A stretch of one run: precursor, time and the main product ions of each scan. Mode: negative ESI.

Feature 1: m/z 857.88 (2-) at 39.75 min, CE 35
mz	Rel. Int.
695.21	15.7
708.19	17.2
717.17	72.9
718.05	6.6
726.20	6.4
757.21	6.7
787.23	21.5
800.24	27.4
801.04	8.1
809.20	100.0
810.05	14.5
827.15	8.4
835.96	21.2
836.67	19.7
840.64	5.2
849.08	8.7
1636.72	8.6
1637.73	6.8

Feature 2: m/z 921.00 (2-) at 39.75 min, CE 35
mz	Rel. Int.
468.30	47.7
469.44	11.3
750.60	30.0
799.42	12.2
889.78	20.3
890.50	10.4
898.98	11.9
900.48	29.6
901.53	20.2
902.98	25.3
903.68	33.4
906.58	9.4
912.51	8.4
1258.77	29.4
1259.80	17.2
1355.70	100.0
1356.76	68.8
1357.76	17.3

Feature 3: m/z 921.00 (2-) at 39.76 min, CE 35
mz	Rel. Int.
468.39	35.5
717.81	8.2
718.51	18.1
750.57	31.2
799.69	9.2
855.50	9.0
889.64	43.5
898.67	36.0
900.54	31.0
901.48	7.8
902.78	42.9
903.51	19.4
904.19	11.3
1258.75	24.0
1259.68	10.5
1355.70	100.0
1356.68	45.9
1437.75	7.5

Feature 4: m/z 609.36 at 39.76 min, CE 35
mz	Rel. Int.
212.09	4.9
269.27	54.5
270.18	8.4
313.07	8.1
450.39	12.6
494.37	9.2
565.41	100.0
566.37	33.6

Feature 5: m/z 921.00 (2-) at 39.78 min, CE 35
mz	Rel. Int.
468.30	32.3
717.85	27.0
718.48	13.0
750.63	37.0
889.39	32.6
890.11	12.0
898.40	22.1
899.04	9.8
900.56	31.5
901.80	13.3
902.76	34.2
903.77	22.6
905.62	8.5
1258.64	24.0
1259.67	8.6
1355.74	100.0
1356.67	35.9
1436.68	9.6

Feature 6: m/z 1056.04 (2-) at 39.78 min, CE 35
mz	Rel. Int.
698.42	13.6
884.77	100.0
933.05	16.0
933.76	5.6
941.69	4.9
968.52	5.5
972.64	5.3
981.31	30.0
990.02	52.2
990.65	21.7
1025.11	7.8
1029.93	6.3
1032.15	5.0
1034.04	5.3
1038.38	78.4
1039.21	13.6
1769.86	36.8
1770.86	16.4

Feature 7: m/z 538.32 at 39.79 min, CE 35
mz	Rel. Int.
284.24	5.0
419.31	4.2
437.39	13.5
494.37	100.0

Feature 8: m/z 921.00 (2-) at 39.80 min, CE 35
mz	Rel. Int.
323.15	10.2
340.16	10.9
468.32	41.9
469.36	8.5
715.58	11.9
718.74	9.3
750.73	56.9
889.95	9.2
899.20	29.2
900.55	33.4
901.50	30.2
903.40	35.1
912.59	12.4
1258.72	41.8
1259.75	14.1
1355.74	100.0
1356.80	62.3
1357.86	21.0

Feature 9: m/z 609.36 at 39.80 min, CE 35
mz	Rel. Int.
212.24	4.8
269.18	58.8
270.28	8.3
313.09	8.1
450.30	14.6
494.39	12.1
565.37	100.0
566.43	39.8

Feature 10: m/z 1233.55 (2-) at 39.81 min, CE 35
mz	Rel. Int.
1035.43	16.6
1044.18	47.8
1084.28	30.9
1160.64	18.5
1174.20	21.4
1183.26	17.2
1189.75	14.9
1193.41	15.3
1194.20	18.4
1200.81	19.7
1202.49	70.0
1203.15	51.4
1206.67	19.2
1209.81	60.8
1211.77	100.0
1215.50	61.5
1216.15	79.2
1218.76	37.4

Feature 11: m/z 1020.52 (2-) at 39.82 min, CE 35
mz	Rel. Int.
627.40	9.7
849.22	100.0
897.53	17.3
898.14	11.5
945.88	26.2
954.70	92.9
993.90	4.7
1002.88	67.4
1003.69	29.0
1052.69	5.2
1698.85	46.1
1699.90	29.0

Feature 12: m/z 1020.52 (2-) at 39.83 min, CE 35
mz	Rel. Int.
627.43	8.5
849.03	90.3
897.54	25.3
945.67	34.3
954.48	100.0
955.10	4.6
990.27	4.2
994.40	5.8
996.38	4.3
1002.44	61.5
1003.17	37.9
1052.57	4.6
1698.87	79.2
1889.80	6.8
1986.67	32.6

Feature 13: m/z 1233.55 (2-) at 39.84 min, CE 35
mz	Rel. Int.
1043.99	17.6
1084.08	20.2
1160.60	20.2
1183.14	9.9
1187.63	12.2
1188.54	10.1
1189.50	17.7
1193.59	18.2
1200.60	16.5
1202.61	68.8
1206.82	11.5
1209.51	49.9
1211.56	51.3
1214.47	8.8
1215.68	100.0
1218.67	25.2
1306.52	11.6
1484.74	10.0

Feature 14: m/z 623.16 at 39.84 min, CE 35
mz	Rel. Int.
253.05	30.4
326.22	8.0
458.28	5.1
502.03	6.0
507.94	8.4
542.98	6.8
576.35	6.5
576.98	100.0
578.18	19.6
579.61	9.5
587.38	12.3
592.46	12.6
593.49	6.5
600.76	5.7
604.31	19.5
605.38	23.5
613.20	11.1
614.03	8.2

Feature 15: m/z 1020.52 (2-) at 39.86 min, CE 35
mz	Rel. Int.
627.47	9.1
849.24	100.0
897.79	21.7
906.03	5.2
945.87	33.4
954.77	93.3
994.01	4.8
1002.83	74.9
1003.56	25.1
1052.73	4.9
1698.88	36.5
1699.90	25.3

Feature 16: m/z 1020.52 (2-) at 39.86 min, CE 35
mz	Rel. Int.
627.48	7.7
849.02	80.7
897.62	26.7
905.99	4.2
936.84	5.9
945.70	28.9
954.52	81.4
990.54	4.9
1002.78	100.0
1052.69	4.6
1698.77	72.8

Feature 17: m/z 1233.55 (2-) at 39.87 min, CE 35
mz	Rel. Int.
942.73	16.6
1043.98	14.2
1044.65	17.9
1084.20	21.2
1160.54	14.3
1178.83	11.0
1182.97	12.1
1187.86	11.7
1194.13	19.7
1200.90	25.0
1202.80	68.4
1206.70	10.7
1209.74	49.9
1211.76	65.2
1215.81	100.0
1216.65	12.1
1218.49	12.1
1219.10	10.3

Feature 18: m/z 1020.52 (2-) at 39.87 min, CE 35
mz	Rel. Int.
627.44	7.0
849.39	100.0
850.20	19.1
897.88	40.9
898.69	8.5
906.40	4.4
945.64	8.2
946.49	27.6
954.95	85.4
955.55	32.5
994.75	10.4
1002.90	61.0
1003.77	78.1
1698.87	24.1
1699.86	61.8
1700.90	20.4

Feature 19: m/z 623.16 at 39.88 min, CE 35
mz	Rel. Int.
253.17	17.0
323.05	5.5
455.45	6.0
507.24	4.7
508.61	5.6
533.40	6.3
569.43	4.4
573.48	11.2
576.34	16.0
577.07	100.0
578.34	9.6
579.38	9.7
583.41	9.2
591.39	7.8
593.38	4.5
604.51	10.7
605.37	16.3
613.28	16.2

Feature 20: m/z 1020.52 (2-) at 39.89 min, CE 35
mz	Rel. Int.
627.39	10.5
834.22	4.4
849.12	100.0
897.59	35.2
937.12	6.4
945.68	38.4
954.49	80.8
994.04	4.4
1002.47	50.5
1003.11	54.2
1052.58	6.4
1698.84	96.2

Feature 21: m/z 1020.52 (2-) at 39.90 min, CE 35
mz	Rel. Int.
627.20	8.2
834.49	8.7
849.26	100.0
897.71	34.1
945.80	15.4
946.62	4.1
954.71	60.4
996.82	4.7
1002.81	79.5
1003.72	12.1
1698.84	41.0
1699.87	28.0
1930.91	55.7

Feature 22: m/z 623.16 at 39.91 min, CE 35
mz	Rel. Int.
253.13	22.9
507.78	9.5
574.55	5.7
575.93	7.3
576.99	100.0
578.70	7.1
579.37	11.3
587.24	12.0
600.26	6.1
601.50	4.7
604.29	18.4
605.21	16.9
606.01	9.2
613.79	27.3

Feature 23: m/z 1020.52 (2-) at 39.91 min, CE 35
mz	Rel. Int.
627.42	12.5
849.46	97.5
850.27	11.0
897.98	32.3
906.58	4.1
937.59	5.2
946.16	41.2
954.57	32.9
955.29	75.0
994.39	5.6
997.07	6.2
1003.24	100.0
1004.12	18.5
1698.91	26.0
1699.84	46.4
1700.85	18.3

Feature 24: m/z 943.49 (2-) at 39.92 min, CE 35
mz	Rel. Int.
328.23	18.0
679.12	100.0
770.00	20.1
770.73	17.7
778.93	38.8
891.27	43.4
900.29	55.9
913.19	33.1
919.89	22.1
925.89	91.5
926.64	47.4
928.79	59.9
934.67	19.0
1443.77	20.6
1522.87	24.8
1540.71	73.4
1541.75	53.3
1542.82	20.0

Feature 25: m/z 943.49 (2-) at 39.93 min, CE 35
mz	Rel. Int.
679.09	92.2
770.18	81.0
869.39	48.4
891.10	52.6
900.15	95.0
912.57	35.3
913.23	42.0
925.43	32.1
926.10	100.0
926.79	59.7
928.46	59.1
929.16	69.5
934.87	33.0
1443.79	30.7
1522.69	31.6
1540.75	98.4
1541.83	96.3
1542.84	39.7

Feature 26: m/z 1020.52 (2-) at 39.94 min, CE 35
mz	Rel. Int.
627.46	9.1
849.44	100.0
850.11	17.3
897.57	11.5
898.20	23.1
937.32	5.4
945.92	16.8
946.62	11.0
954.93	89.0
955.67	12.3
994.56	5.6
1002.91	51.7
1003.63	62.1
1699.01	27.5
1699.87	41.5
1700.85	12.6

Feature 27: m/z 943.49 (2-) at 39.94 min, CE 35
mz	Rel. Int.
678.93	47.9
736.53	15.4
769.92	18.0
778.78	42.7
868.90	22.4
900.22	51.4
912.44	38.7
913.07	19.7
920.13	17.0
925.43	39.3
926.22	73.7
928.51	41.6
929.17	29.5
1070.58	21.7
1443.72	33.6
1522.81	31.5
1540.67	100.0
1541.77	44.9

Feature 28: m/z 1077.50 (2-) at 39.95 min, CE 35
mz	Rel. Int.
744.36	8.1
954.74	6.0
976.43	6.5
1015.18	9.4
1023.86	29.7
1033.65	17.8
1036.84	12.2
1040.50	7.1
1041.23	5.5
1045.77	49.9
1046.95	50.6
1053.77	7.7
1055.71	100.0
1056.72	9.1
1059.53	9.0
1060.18	8.0
1062.83	13.5
1392.68	5.7

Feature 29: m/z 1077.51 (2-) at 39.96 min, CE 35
mz	Rel. Int.
976.58	11.1
1001.88	6.6
1023.63	16.9
1024.61	10.5
1032.97	6.1
1033.66	10.7
1036.56	10.8
1037.65	6.3
1040.63	10.1
1045.58	36.8
1046.46	19.4
1047.22	11.4
1055.01	8.2
1055.65	100.0
1058.64	12.8
1059.76	16.0
1062.47	15.4
1392.73	5.9

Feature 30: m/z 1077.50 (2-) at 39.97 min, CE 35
mz	Rel. Int.
744.32	7.1
976.71	8.8
1001.89	4.8
1014.79	6.3
1023.83	22.5
1024.84	6.8
1033.71	14.9
1036.50	6.8
1037.33	6.1
1045.51	22.3
1046.31	32.1
1047.12	20.9
1053.82	6.0
1055.73	100.0
1056.68	10.9
1059.67	13.3
1062.47	10.9
1392.62	4.7

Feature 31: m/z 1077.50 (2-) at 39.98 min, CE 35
mz	Rel. Int.
744.35	7.7
976.59	8.6
1001.61	7.5
1014.85	7.6
1023.57	20.8
1024.39	9.3
1033.55	14.1
1036.67	9.6
1037.71	9.0
1040.68	7.4
1045.59	35.6
1046.71	40.9
1055.59	100.0
1058.47	10.3
1059.31	11.4
1060.08	9.9
1062.61	7.7
1392.65	8.7

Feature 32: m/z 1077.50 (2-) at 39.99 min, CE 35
mz	Rel. Int.
744.35	8.7
976.89	10.0
994.87	8.4
1024.17	32.7
1025.48	9.3
1033.65	9.4
1034.54	26.7
1037.75	9.6
1045.93	34.6
1046.91	49.2
1047.67	24.9
1054.68	9.4
1055.92	100.0
1056.66	46.3
1060.14	20.2
1060.79	36.9
1062.74	26.9
1066.73	26.2

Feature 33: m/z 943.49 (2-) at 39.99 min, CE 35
mz	Rel. Int.
328.15	15.7
679.12	61.2
736.54	20.1
770.31	32.5
778.71	42.9
798.51	18.6
891.28	40.4
900.30	66.3
912.74	43.4
920.24	30.8
925.41	27.3
926.21	100.0
928.77	63.6
1443.76	22.4
1444.69	15.6
1523.66	22.3
1540.74	63.5
1541.79	56.2

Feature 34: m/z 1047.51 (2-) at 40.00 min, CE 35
mz	Rel. Int.
889.26	8.9
911.26	11.6
988.47	10.3
997.16	4.1
1001.82	9.9
1003.52	6.8
1010.77	54.1
1016.57	12.2
1017.23	13.0
1023.81	15.7
1025.74	95.6
1029.37	4.6
1032.67	100.0

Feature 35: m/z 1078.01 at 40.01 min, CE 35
mz	Rel. Int.
744.48	5.7
976.84	6.5
1001.73	7.1
1014.95	5.5
1023.55	14.7
1024.19	17.2
1033.67	13.1
1036.90	12.8
1037.67	8.4
1040.76	7.1
1045.64	22.8
1046.25	16.8
1047.04	26.0
1055.78	100.0
1056.81	11.8
1059.60	12.3
1060.47	8.4
1062.82	17.1

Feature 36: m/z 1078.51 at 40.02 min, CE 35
mz	Rel. Int.
976.79	7.5
1023.83	20.8
1024.72	9.3
1033.51	7.0
1034.30	10.6
1037.43	7.6
1041.17	10.9
1045.83	26.8
1046.79	38.9
1047.59	11.8
1055.87	100.0
1056.71	27.7
1058.66	7.2
1059.77	8.4
1060.70	42.6
1062.54	12.7
1063.15	17.5
1066.61	21.6

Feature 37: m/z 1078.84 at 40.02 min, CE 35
mz	Rel. Int.
988.91	11.0
1016.66	12.8
1024.16	24.1
1025.07	12.6
1034.34	27.5
1035.07	12.3
1046.10	42.4
1046.99	36.7
1047.69	16.3
1051.17	10.7
1052.74	13.0
1055.45	18.2
1056.30	100.0
1057.08	26.1
1058.92	13.6
1060.84	98.9
1062.97	63.0
1066.83	85.3

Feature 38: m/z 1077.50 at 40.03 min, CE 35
mz	Rel. Int.
744.41	7.1
976.59	6.1
1001.55	5.5
1010.84	5.6
1014.51	7.8
1023.73	29.2
1033.63	19.2
1036.81	12.7
1040.47	14.4
1045.62	39.1
1046.69	43.1
1053.64	9.3
1055.55	100.0
1056.26	19.1
1058.41	9.2
1059.48	19.3
1060.18	9.4
1062.59	13.5

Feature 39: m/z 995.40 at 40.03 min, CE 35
mz	Rel. Int.
749.36	4.9
880.48	13.8
916.41	8.1
933.41	10.3
942.36	5.7
951.38	10.3
959.32	8.3
960.38	71.3
977.35	100.0
978.50	28.0

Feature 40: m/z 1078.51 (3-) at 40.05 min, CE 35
mz	Rel. Int.
995.16	20.3
1000.96	12.1
1023.98	22.3
1024.77	12.9
1028.97	16.0
1034.36	26.9
1037.18	11.8
1046.19	34.5
1047.16	37.7
1055.36	18.3
1056.30	85.0
1057.11	38.2
1058.65	16.1
1060.05	16.5
1060.76	73.1
1061.36	42.0
1062.85	49.9
1066.96	100.0

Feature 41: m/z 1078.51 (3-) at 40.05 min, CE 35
mz	Rel. Int.
995.17	9.6
1022.89	10.2
1023.86	9.3
1029.30	9.7
1034.77	33.1
1037.14	10.1
1046.67	22.5
1047.70	15.8
1051.35	9.6
1052.53	9.7
1053.23	9.0
1056.48	40.9
1057.21	33.8
1058.63	14.7
1061.15	100.0
1063.00	61.8
1066.72	67.9
1067.35	30.0

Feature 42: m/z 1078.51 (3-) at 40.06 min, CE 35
mz	Rel. Int.
988.95	12.6
994.99	19.6
1002.11	14.2
1024.18	42.4
1034.32	23.4
1036.95	14.5
1037.67	15.5
1045.81	61.5
1046.63	33.0
1047.42	48.5
1055.41	62.0
1056.03	100.0
1056.69	72.1
1058.80	19.3
1060.35	58.6
1060.98	57.4
1062.72	78.4
1066.74	59.2

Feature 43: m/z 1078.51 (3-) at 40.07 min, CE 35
mz	Rel. Int.
989.40	7.9
995.46	15.3
1017.62	6.0
1034.79	12.2
1041.05	5.9
1047.27	10.3
1048.21	6.5
1053.20	8.5
1054.87	5.5
1055.93	12.5
1057.02	37.9
1058.88	16.3
1059.64	6.1
1060.82	32.2
1061.48	48.0
1062.60	7.1
1063.24	34.7
1067.19	100.0

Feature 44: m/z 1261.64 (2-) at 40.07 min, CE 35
mz	Rel. Int.
739.46	10.4
1093.57	17.0
1124.69	8.3
1130.91	7.3
1139.43	12.5
1189.09	27.5
1189.73	17.8
1195.46	22.5
1204.31	100.0
1231.58	8.0
1237.91	30.0
1238.79	9.9
1240.88	10.2
1243.92	25.3
1244.79	11.3
1246.96	56.8
1765.97	15.3
1766.88	7.1

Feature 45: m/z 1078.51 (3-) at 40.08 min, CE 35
mz	Rel. Int.
989.17	14.0
995.08	20.1
1018.33	11.4
1023.73	10.5
1024.49	9.7
1028.80	9.8
1034.44	25.6
1037.94	9.7
1046.32	28.8
1047.20	31.0
1053.15	12.8
1056.21	79.4
1057.01	24.4
1058.73	10.6
1060.88	100.0
1062.69	40.3
1063.32	18.5
1066.75	70.6

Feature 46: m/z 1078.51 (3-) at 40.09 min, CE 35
mz	Rel. Int.
989.39	11.0
995.27	20.5
1016.69	12.2
1028.66	12.6
1034.50	20.7
1040.72	14.0
1046.78	15.7
1047.53	13.6
1052.72	15.5
1055.89	19.4
1056.62	26.6
1057.22	31.2
1058.85	21.9
1060.95	100.0
1061.80	15.6
1062.97	54.5
1066.73	92.5
1067.49	25.5

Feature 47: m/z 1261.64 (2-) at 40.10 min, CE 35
mz	Rel. Int.
739.40	12.9
1084.67	10.5
1093.56	12.4
1124.71	7.0
1130.79	6.6
1139.57	6.7
1140.20	7.6
1189.28	35.4
1195.55	33.9
1204.29	100.0
1231.83	12.7
1238.08	38.0
1240.74	13.1
1243.82	26.9
1244.65	6.6
1246.90	51.1
1765.85	14.8
1766.90	6.9

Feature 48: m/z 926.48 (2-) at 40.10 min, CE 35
mz	Rel. Int.
704.58	4.2
738.10	4.1
744.36	12.5
752.93	100.0
753.56	4.7
801.39	19.1
908.39	8.7
1506.77	8.1

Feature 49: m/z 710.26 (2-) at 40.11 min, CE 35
mz	Rel. Int.
606.30	5.6
683.61	18.1
692.47	100.0
693.33	4.3

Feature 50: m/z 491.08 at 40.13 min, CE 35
mz	Rel. Int.
327.19	10.2
357.18	10.9
429.27	5.0
447.16	100.0

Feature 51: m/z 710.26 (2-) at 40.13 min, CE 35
mz	Rel. Int.
606.36	9.0
615.28	4.6
670.58	4.9
679.41	5.6
683.60	26.8
684.35	6.0
692.36	100.0
692.97	52.1

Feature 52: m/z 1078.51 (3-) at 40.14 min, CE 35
mz	Rel. Int.
994.93	13.9
1016.76	9.8
1024.45	9.0
1025.58	7.7
1028.97	8.9
1034.82	22.1
1046.83	19.9
1051.08	8.1
1053.12	15.2
1055.87	15.3
1056.55	18.2
1057.18	36.5
1058.71	19.1
1061.04	93.0
1062.66	32.3
1063.37	26.2
1066.88	100.0
1180.38	8.0

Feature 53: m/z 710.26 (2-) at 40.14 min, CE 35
mz	Rel. Int.
606.53	4.8
615.45	5.1
683.68	18.6
684.44	4.1
692.58	100.0
693.42	10.5

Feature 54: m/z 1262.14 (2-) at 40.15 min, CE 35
mz	Rel. Int.
739.27	6.3
1036.12	7.2
1093.52	12.2
1094.20	7.9
1139.87	16.7
1189.41	38.1
1195.44	19.9
1204.31	100.0
1231.85	9.9
1237.55	15.7
1238.31	17.9
1239.86	6.8
1240.93	9.0
1243.76	25.9
1246.65	26.8
1247.27	20.9
1765.79	13.2
1766.92	8.0

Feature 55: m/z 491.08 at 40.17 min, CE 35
mz	Rel. Int.
327.13	10.9
357.14	12.2
429.29	4.9
447.16	100.0

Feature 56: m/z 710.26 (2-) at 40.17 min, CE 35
mz	Rel. Int.
606.39	9.8
615.46	7.2
679.21	5.8
683.55	29.0
684.55	4.4
692.35	100.0
692.95	51.6

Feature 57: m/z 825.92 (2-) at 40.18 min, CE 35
mz	Rel. Int.
744.55	4.2
773.10	20.5
775.55	4.4
781.93	18.8
782.61	4.7
786.23	5.6
795.12	93.4
804.12	100.0
807.86	11.6
808.65	12.1
816.89	14.1

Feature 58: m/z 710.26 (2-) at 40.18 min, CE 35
mz	Rel. Int.
606.54	7.3
615.52	8.1
679.46	6.6
683.63	24.7
684.47	12.1
688.42	6.0
692.31	80.8
692.98	100.0
701.28	8.7

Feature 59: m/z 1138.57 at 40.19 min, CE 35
mz	Rel. Int.
773.49	8.9
1006.42	5.1
1023.55	100.0
1106.69	5.4
1120.46	40.0

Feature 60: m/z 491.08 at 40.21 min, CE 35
mz	Rel. Int.
327.12	10.3
357.17	11.2
429.16	6.0
447.18	100.0

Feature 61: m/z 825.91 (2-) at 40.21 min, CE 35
mz	Rel. Int.
744.72	5.9
773.17	15.8
775.56	4.2
781.92	19.0
786.25	10.7
795.11	90.1
804.11	100.0
807.85	8.1
808.55	12.5
816.98	12.6
1088.56	4.3

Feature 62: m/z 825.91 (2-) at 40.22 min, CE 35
mz	Rel. Int.
545.36	4.0
773.25	17.4
782.15	17.6
783.09	4.8
786.42	9.0
787.37	4.3
795.25	90.8
796.16	8.8
804.16	100.0
805.05	7.6
808.29	22.3
808.96	5.4
817.02	24.0
817.64	7.2

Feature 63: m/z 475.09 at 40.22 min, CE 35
mz	Rel. Int.
311.10	40.7
341.12	74.1
355.13	8.8
385.13	11.5
413.22	22.9
431.17	100.0
457.05	14.7

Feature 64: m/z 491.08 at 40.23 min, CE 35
mz	Rel. Int.
327.17	8.9
357.22	10.2
358.17	4.8
429.27	4.8
447.21	100.0
448.20	46.2

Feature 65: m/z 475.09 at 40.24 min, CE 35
mz	Rel. Int.
311.09	41.0
341.13	83.4
355.14	9.6
385.25	11.6
413.17	26.8
431.16	100.0
457.10	12.9

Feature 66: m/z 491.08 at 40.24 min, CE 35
mz	Rel. Int.
327.18	9.1
357.20	10.1
429.22	4.5
447.20	100.0
448.16	35.7

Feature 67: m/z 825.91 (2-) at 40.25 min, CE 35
mz	Rel. Int.
773.21	15.0
774.18	4.5
782.28	20.3
786.46	8.7
794.95	56.8
795.62	53.1
804.21	100.0
805.05	6.9
808.22	21.8
809.11	7.2
817.11	35.2

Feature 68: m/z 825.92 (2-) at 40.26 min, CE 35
mz	Rel. Int.
744.63	4.3
766.53	11.3
773.09	16.9
775.67	4.1
781.31	7.7
782.07	12.5
786.39	11.0
795.12	100.0
803.98	75.8
804.62	27.4
807.82	14.0
808.54	14.8
816.97	14.0

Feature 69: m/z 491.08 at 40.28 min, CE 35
mz	Rel. Int.
327.14	10.2
328.16	6.3
357.22	11.5
358.24	8.2
429.18	5.3
430.29	4.9
447.21	100.0
448.19	80.3

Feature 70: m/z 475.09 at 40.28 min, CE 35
mz	Rel. Int.
311.13	42.8
341.12	69.7
355.09	12.6
385.12	9.6
413.27	24.1
431.19	100.0
457.24	11.4

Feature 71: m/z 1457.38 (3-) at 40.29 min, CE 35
mz	Rel. Int.
744.46	8.4
1367.28	16.2
1390.08	12.2
1401.98	6.5
1420.36	8.9
1424.35	18.5
1425.19	13.7
1429.16	12.6
1430.40	100.0
1433.10	15.0
1434.95	55.1
1436.15	41.0
1436.86	23.6
1439.06	95.8
1440.97	24.9
1794.84	18.9
1795.49	33.9
1804.06	13.1

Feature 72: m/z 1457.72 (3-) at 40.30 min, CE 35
mz	Rel. Int.
1367.48	15.7
1390.30	9.6
1396.61	9.1
1424.58	15.4
1425.61	8.3
1429.29	10.0
1430.51	79.1
1431.37	12.4
1433.25	9.7
1435.19	38.6
1436.48	56.8
1437.35	8.7
1439.26	100.0
1441.22	22.7
1795.28	27.4
1795.98	11.1
1804.50	19.2
1953.61	66.4

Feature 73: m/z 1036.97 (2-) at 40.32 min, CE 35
mz	Rel. Int.
838.72	12.2
860.68	22.6
942.66	6.2
944.22	6.3
951.19	17.8
957.35	19.0
966.22	57.6
973.20	26.8
979.41	14.1
988.23	66.1
993.39	12.1
1000.34	7.6
1006.37	19.4
1007.01	9.6
1013.00	6.3
1015.24	100.0
1016.07	7.9
1022.33	31.2

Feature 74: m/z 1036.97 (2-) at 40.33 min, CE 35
mz	Rel. Int.
838.44	27.2
860.42	22.0
944.10	10.5
951.06	16.8
956.96	9.2
966.08	64.5
973.08	26.7
979.15	22.5
988.17	100.0
993.24	9.8
1000.09	12.5
1005.85	11.6
1006.64	18.4
1013.16	7.6
1014.99	96.6
1015.61	18.2
1019.27	8.1
1022.07	31.1

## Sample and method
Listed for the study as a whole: food metagenome, blank sample
MS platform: LTQ-FT (Thermo Fisher Scientific)
This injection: organism: food metagenome; food: Pork hum
Dataset: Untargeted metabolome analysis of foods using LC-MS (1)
